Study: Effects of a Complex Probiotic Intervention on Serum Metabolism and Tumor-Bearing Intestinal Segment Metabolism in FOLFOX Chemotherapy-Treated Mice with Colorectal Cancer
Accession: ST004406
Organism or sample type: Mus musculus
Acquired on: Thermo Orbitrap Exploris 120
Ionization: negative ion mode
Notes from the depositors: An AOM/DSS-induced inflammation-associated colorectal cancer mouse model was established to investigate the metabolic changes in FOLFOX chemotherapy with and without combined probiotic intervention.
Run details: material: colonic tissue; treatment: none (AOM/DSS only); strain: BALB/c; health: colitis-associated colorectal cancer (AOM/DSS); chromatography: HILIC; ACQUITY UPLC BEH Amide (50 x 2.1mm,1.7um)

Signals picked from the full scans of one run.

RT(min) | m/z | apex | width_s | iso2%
3.15 | 252.892 | 1.0e6 | 9 | 22
3.15 | 304.114 | 7.7e5 | 3 | -
3.15 | 296.882 | 2.9e5 | 10 | -
3.15 | 238.858 | 2.8e5 | 10 | -
3.16 | 167.021 | 1.5e6 | 3 | -
3.16 | 494.833 | 2.0e5 | 9 | -
3.17 | 175.072 | 1.2e6 | 3 | -
3.17 | 227.067 | 5.4e5 | 8 | -
3.17 | 215.103 | 4.5e5 | 3 | -
3.17 | 292.060 | 2.8e5 | 6 | -
3.17 | 493.831 | 2.5e5 | 9 | -
3.17 | 211.001 | 1.9e5 | 3 | -
3.18 | 228.027 | 2.7e5 | 3 | -
3.18 | 350.108 | 2.1e5 | 5 | -
3.19 | 353.843 | 2.3e5 | 9 | -
3.19 | 572.858 | 2.2e5 | 10 | -
3.19 | 161.944 | 1.8e5 | 10 | -
3.21 | 321.082 | 6.7e5 | 5 | -
3.21 | 274.104 | 6.2e5 | 3 | -
3.21 | 395.853 | 2.9e5 | 10 | -
3.21 | 196.001 | 2.2e5 | 4 | -
3.22 | 515.101 | 7.3e5 | 3 | -
3.22 | 161.056 | 2.6e5 | 2 | -
3.22 | 292.166 | 2.3e5 | 3 | -
3.22 | 303.059 | 2.0e5 | 3 | -
3.22 | 306.034 | 1.8e5 | 3 | -
3.23 | 185.093 | 1.7e6 | 3 | -
3.23 | 217.107 | 5.6e5 | 3 | -
3.23 | 432.871 | 1.9e5 | 8 | -
3.23 | 291.166 | 1.9e5 | 6 | -
3.24 | 193.985 | 1.4e6 | 3 | -
3.24 | 162.939 | 7.0e5 | 9 | -
3.24 | 334.894 | 3.4e5 | 8 | -
3.24 | 163.024 | 2.9e5 | 7 | -
3.24 | 474.882 | 2.8e5 | 8 | -
3.24 | 317.196 | 2.8e5 | 3 | -
3.24 | 243.038 | 2.5e5 | 3 | -
3.24 | 246.013 | 2.4e5 | 4 | -
3.24 | 231.123 | 2.2e5 | 3 | -
3.25 | 199.035 | 2.0e6 | 3 | -
3.25 | 128.035 | 1.8e6 | 3 | -
3.25 | 245.139 | 1.1e6 | 3 | -
3.25 | 294.028 | 6.3e5 | 3 | -
3.25 | 278.928 | 4.9e5 | 8 | -
3.25 | 376.905 | 4.8e5 | 8 | -
3.25 | 236.918 | 2.6e5 | 7 | -
3.28 | 290.087 | 2.2e6 | 3 | -
3.28 | 254.015 | 1.5e6 | 3 | -
3.28 | 305.044 | 1.0e6 | 3 | -
3.28 | 345.140 | 6.6e5 | 3 | -
3.28 | 306.039 | 6.1e5 | 2 | -
3.28 | 293.175 | 5.9e5 | 9 | -
3.28 | 415.230 | 5.0e5 | 3 | -
3.28 | 236.004 | 4.5e5 | 6 | -
3.28 | 378.103 | 3.8e5 | 3 | -
3.28 | 165.019 | 3.8e5 | 9 | -
3.28 | 256.129 | 3.8e5 | 3 | -
3.28 | 230.039 | 3.6e5 | 2 | -
3.28 | 360.931 | 2.5e5 | 3 | -
3.28 | 135.970 | 2.4e5 | 36 | -
3.28 | 226.035 | 2.3e5 | 6 | -
3.28 | 276.119 | 1.8e5 | 2 | -
3.28 | 253.030 | 1.7e5 | 3 | -
3.29 | 216.098 | 2.1e6 | 3 | -
3.29 | 190.015 | 1.7e6 | 3 | -
3.29 | 130.050 | 1.4e6 | 3 | -
3.29 | 193.035 | 8.8e5 | 4 | -
3.29 | 262.954 | 6.1e5 | 3 | -
3.29 | 360.988 | 5.2e5 | 4 | -
3.29 | 302.072 | 2.2e5 | 3 | -
3.29 | 116.928 | 1.8e5 | 3 | -
3.29 | 194.905 | 1.7e5 | 3 | -
3.30 | 101.980 | 3.0e5 | 2 | -
3.30 | 434.947 | 2.6e5 | 3 | -
3.31 | 252.045 | 1.7e6 | 3 | -
3.31 | 498.054 | 1.6e6 | 3 | -
3.31 | 604.018 | 1.1e6 | 2 | -
3.31 | 374.041 | 1.0e6 | 3 | -
3.31 | 154.947 | 8.9e5 | 3 | -
3.31 | 161.056 | 8.7e5 | 5 | -
3.31 | 762.958 | 8.2e5 | 11 | -
3.31 | 686.021 | 7.6e5 | 2 | -
3.31 | 580.056 | 7.4e5 | 3 | -
3.31 | 668.975 | 6.6e5 | 6 | -
3.31 | 709.979 | 5.1e5 | 3 | -
3.31 | 292.038 | 3.9e5 | 2 | -
3.31 | 553.986 | 3.3e5 | 7 | -
3.31 | 791.982 | 3.2e5 | 4 | -
3.31 | 803.958 | 2.6e5 | 7 | -
3.32 | 173.017 | 2.3e6 | 3 | -
3.32 | 738.997 | 1.6e6 | 6 | -
3.32 | 199.069 | 1.2e6 | 3 | -
3.32 | 821.000 | 9.5e5 | 5 | -
3.32 | 591.022 | 9.1e5 | 9 | -
3.32 | 696.987 | 8.2e5 | 11 | -
3.32 | 586.972 | 7.6e5 | 3 | -
3.32 | 627.974 | 7.6e5 | 3 | -
3.32 | 844.961 | 6.9e5 | 3 | -
3.32 | 615.992 | 6.6e5 | 3 | -
3.32 | 606.968 | 6.3e5 | 11 | -
3.32 | 402.998 | 6.1e5 | 6 | -
3.32 | 663.498 | 5.3e5 | 4 | -
3.32 | 926.964 | 4.9e5 | 6 | -
3.32 | 485.001 | 4.5e5 | 4 | -
3.32 | 320.996 | 4.3e5 | 6 | -
3.32 | 903.002 | 4.2e5 | 5 | -
3.32 | 778.990 | 4.2e5 | 11 | -
3.32 | 122.022 | 4.1e5 | 11 | -
3.32 | 884.954 | 3.7e5 | 9 | -
3.32 | 533.987 | 3.6e5 | 13 | -
3.32 | 647.970 | 3.6e5 | 10 | -
3.32 | 757.481 | 3.5e5 | 4 | -
3.32 | 721.957 | 3.2e5 | 11 | -
3.32 | 594.988 | 3.2e5 | 9 | -
3.32 | 244.129 | 3.1e5 | 2 | -
3.32 | 786.502 | 3.1e5 | 3 | -
3.32 | 553.009 | 2.5e5 | 5 | -
3.32 | 750.978 | 2.3e5 | 6 | -
3.32 | 363.250 | 2.2e5 | 5 | -
3.32 | 512.985 | 2.2e5 | 10 | -
3.32 | 860.994 | 2.2e5 | 5 | -
3.32 | 635.990 | 2.2e5 | 5 | -
3.32 | 257.074 | 2.1e5 | 3 | -
3.32 | 774.939 | 2.1e5 | 10 | -
3.32 | 669.476 | 2.0e5 | 10 | -
3.32 | 567.003 | 2.0e5 | 6 | -
3.32 | 904.983 | 1.8e5 | 5 | -
3.33 | 646.039 | 2.2e6 | 4 | -
3.33 | 728.042 | 1.9e6 | 3 | -
3.33 | 704.081 | 1.7e6 | 3 | -
3.33 | 611.123 | 1.7e6 | 2 | -
3.33 | 564.036 | 1.6e6 | 4 | -
3.33 | 562.057 | 1.5e6 | 3 | -
3.33 | 119.016 | 1.4e6 | 3 | -
3.33 | 810.044 | 1.3e6 | 3 | -
3.33 | 446.061 | 1.2e6 | 3 | -
3.33 | 179.037 | 1.2e6 | 3 | -
3.33 | 255.109 | 1.1e6 | 3 | -
3.33 | 693.126 | 1.0e6 | 2 | -
3.33 | 717.087 | 9.1e5 | 3 | -
3.33 | 892.048 | 8.5e5 | 3 | -
3.33 | 233.085 | 8.4e5 | 3 | -
3.33 | 715.036 | 8.4e5 | 4 | -
3.33 | 799.090 | 7.0e5 | 3 | -
3.33 | 405.096 | 6.3e5 | 3 | -
3.33 | 487.099 | 6.1e5 | 3 | -
3.33 | 373.009 | 5.5e5 | 4 | -
3.33 | 674.309 | 5.3e5 | 3 | -
3.33 | 400.031 | 5.1e5 | 4 | -
3.33 | 704.499 | 5.1e5 | 3 | -
3.33 | 834.004 | 4.7e5 | 3 | -
3.33 | 171.027 | 4.6e5 | 5 | -
3.33 | 159.029 | 4.5e5 | 4 | -
3.33 | 291.006 | 4.5e5 | 4 | -
3.33 | 916.009 | 4.0e5 | 3 | -
3.33 | 622.496 | 4.0e5 | 4 | -
3.33 | 237.061 | 3.5e5 | 3 | -
3.33 | 974.052 | 3.5e5 | 2 | -
3.33 | 586.019 | 3.2e5 | 4 | -
3.33 | 209.003 | 3.1e5 | 4 | -
3.33 | 89.037 | 2.8e5 | 4 | -
3.33 | 249.025 | 2.6e5 | 3 | -
3.33 | 985.006 | 2.6e5 | 4 | -
3.33 | 621.507 | 2.5e5 | 3 | -
3.33 | 832.026 | 2.4e5 | 3 | -
3.33 | 155.032 | 2.1e5 | 5 | -
3.33 | 539.503 | 2.0e5 | 3 | -
3.33 | 352.211 | 1.9e5 | 3 | -
3.33 | 337.235 | 1.9e5 | 5 | -
3.33 | 113.024 | 1.8e5 | 6 | -
3.34 | 187.108 | 1.9e6 | 3 | -
3.34 | 234.046 | 1.8e6 | 3 | -
3.34 | 152.044 | 1.4e6 | 3 | -
3.34 | 364.058 | 1.4e6 | 3 | -
3.34 | 232.093 | 1.3e6 | 3 | -
3.34 | 87.008 | 1.2e6 | 5 | -
3.34 | 282.056 | 1.1e6 | 3 | -
3.34 | 482.034 | 9.1e5 | 4 | -
3.34 | 155.001 | 9.1e5 | 5 | -
3.34 | 202.082 | 6.5e5 | 3 | -
3.34 | 668.021 | 6.0e5 | 3 | -
3.34 | 177.040 | 5.4e5 | 5 | -
3.34 | 635.084 | 4.9e5 | 3 | -
3.34 | 166.983 | 4.1e5 | 3 | -
3.34 | 670.001 | 4.1e5 | 3 | -
3.34 | 196.993 | 4.1e5 | 5 | -
3.34 | 752.004 | 3.9e5 | 3 | -
3.34 | 644.060 | 3.6e5 | 4 | -
3.34 | 633.488 | 3.5e5 | 5 | -
3.34 | 581.494 | 3.5e5 | 4 | -
3.34 | 624.057 | 3.2e5 | 3 | -
3.34 | 610.067 | 2.7e5 | 3 | -
3.34 | 116.972 | 2.6e5 | 5 | -
3.34 | 206.066 | 2.5e5 | 3 | -
3.34 | 812.024 | 2.3e5 | 3 | -
3.34 | 138.987 | 2.2e5 | 3 | -
3.34 | 998.013 | 2.1e5 | 3 | -
3.34 | 730.020 | 2.0e5 | 4 | -
3.34 | 663.998 | 1.8e5 | 3 | -
3.35 | 445.129 | 2.0e6 | 3 | -
